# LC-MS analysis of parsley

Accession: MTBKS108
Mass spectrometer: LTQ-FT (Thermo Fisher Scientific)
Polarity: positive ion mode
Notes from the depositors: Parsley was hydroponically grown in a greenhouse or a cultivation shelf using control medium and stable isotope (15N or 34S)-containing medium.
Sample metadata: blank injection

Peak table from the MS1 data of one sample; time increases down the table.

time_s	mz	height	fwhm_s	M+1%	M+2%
4095	526.2012	7.0e3	27	-	-
4095	650.0086	7.0e3	20	-	-
4095	613.8977	5.8e3	20	-	-
4095	480.4453	5.3e3	20	-	-
4095	736.6711	5.1e3	25	-	-
4095	690.6308	4.6e3	25	-	-
4101	526.1780	5.4e3	31	-	-
4104	327.2712	6.7e3	45	21	-
4106	736.6912	4.2e3	16	-	-
4110	343.2661	8.8e3	36	27	-
4110	581.6019	7.5e3	18	-	-
4110	526.2118	6.9e3	13	-	-
4110	650.0237	6.6e3	20	-	-
4110	480.4551	5.0e3	18	-	-
4110	392.2872	4.5e3	11	-	-
4115	581.5735	8.5e3	18	-	-
4115	526.1828	8.2e3	16	-	-
4115	649.9920	8.0e3	11	-	-
4115	690.6129	5.7e3	20	-	-
4115	613.8822	5.5e3	13	-	-
4115	1381.1812	5.3e3	11	-	-
4115	359.2610	5.2e3	38	-	-
4115	552.4957	4.7e3	22	-	-
4115	441.9999	4.1e3	16	-	-
4117	736.6494	5.3e3	18	-	-
4117	480.4352	4.7e3	20	-	-
4119	249.2059	8.4e3	11	20	-
4119	581.5651	5.7e3	11	-	-
4119	480.4287	5.4e3	27	-	-
4119	649.9836	5.0e3	18	-	-
4119	613.8746	4.5e3	31	-	-
4126	526.1947	7.2e3	11	-	-
4130	249.2060	9.4e3	31	-	-
4130	650.0313	4.4e3	11	-	-
4133	736.6722	5.4e3	51	-	-
4137	650.0085	7.0e3	22	-	-
4137	392.2875	5.4e3	74	-	-
4137	480.4454	5.1e3	47	-	-
4137	690.6327	4.7e3	49	-	-
4142	650.0371	4.3e3	11	-	-
4146	581.6000	7.7e3	20	-	-
4146	526.2113	7.5e3	18	-	-
4146	650.0214	7.3e3	13	-	-
4146	613.9135	5.5e3	11	-	-
4148	341.2505	6.5e3	20	-	-
4151	526.2185	5.7e3	36	-	-
4155	1104.9890	4.5e3	47	-	-
4157	581.5895	8.3e3	18	-	-
4157	526.2026	7.6e3	16	-	-
4157	650.0096	7.2e3	16	-	-
4164	380.2277	4.4e3	42	-	-
4168	613.8706	5.5e3	18	-	-
4168	480.4239	5.0e3	16	-	-
4168	359.2611	4.4e3	22	-	-
4171	526.1811	7.1e3	9	-	-
4171	649.9868	6.7e3	27	-	-
4171	341.2505	6.4e3	13	-	-
4171	1381.1696	5.1e3	18	-	-
4171	690.6106	4.7e3	36	-	-
4171	552.4905	4.3e3	27	-	-
4173	581.5701	7.9e3	22	-	-
4173	1104.9560	4.3e3	33	-	-
4175	324.2069	8.4e3	155	-	-
4175	480.4363	5.8e3	24	-	-
4175	436.2540	4.3e3	56	-	-
4177	526.1881	7.5e3	24	-	-
4177	736.6559	5.5e3	38	-	-
4177	198.1852	4.3e3	55	-	-
4182	480.4302	5.3e3	24	-	-
4184	341.2504	7.1e3	29	26	-
4186	228.1951	4.4e3	18	-	-
4188	526.1897	7.4e3	20	-	-
4188	849.9937	4.1e3	22	-	-
4191	649.9778	4.1e3	7	-	-
4193	249.2060	9.1e3	33	20	-
4193	649.9983	7.5e3	29	-	-
4193	613.8876	5.3e3	44	-	-
4195	1381.1941	5.8e3	27	-	-
4197	480.4395	5.9e3	13	-	-
4197	581.5530	5.2e3	18	-	-
4197	526.1702	4.4e3	13	-	-
4200	343.2661	8.9e3	35	-	-
4200	392.2873	5.6e3	28	-	-
4204	581.5934	7.0e3	39	-	-
4204	526.2053	6.1e3	37	-	-
4206	650.0169	7.2e3	26	-	-
4206	736.6830	5.7e3	24	-	-
4206	613.9052	5.0e3	41	-	-
4206	552.5244	4.5e3	26	-	-
4208	480.4464	5.3e3	24	-	-
4208	552.5034	4.5e3	46	-	-
4210	345.2817	4.5e3	106	-	-
4210	250.1775	4.4e3	19	-	-
4210	690.6397	4.4e3	33	-	-
4210	850.0043	4.2e3	30	-	-
4212	249.2058	9.5e3	17	-	-
4212	649.9884	7.3e3	11	-	-
4212	480.4288	5.7e3	26	-	-
4212	552.4952	4.4e3	28	-	-
4217	250.1777	5.6e3	13	-	-
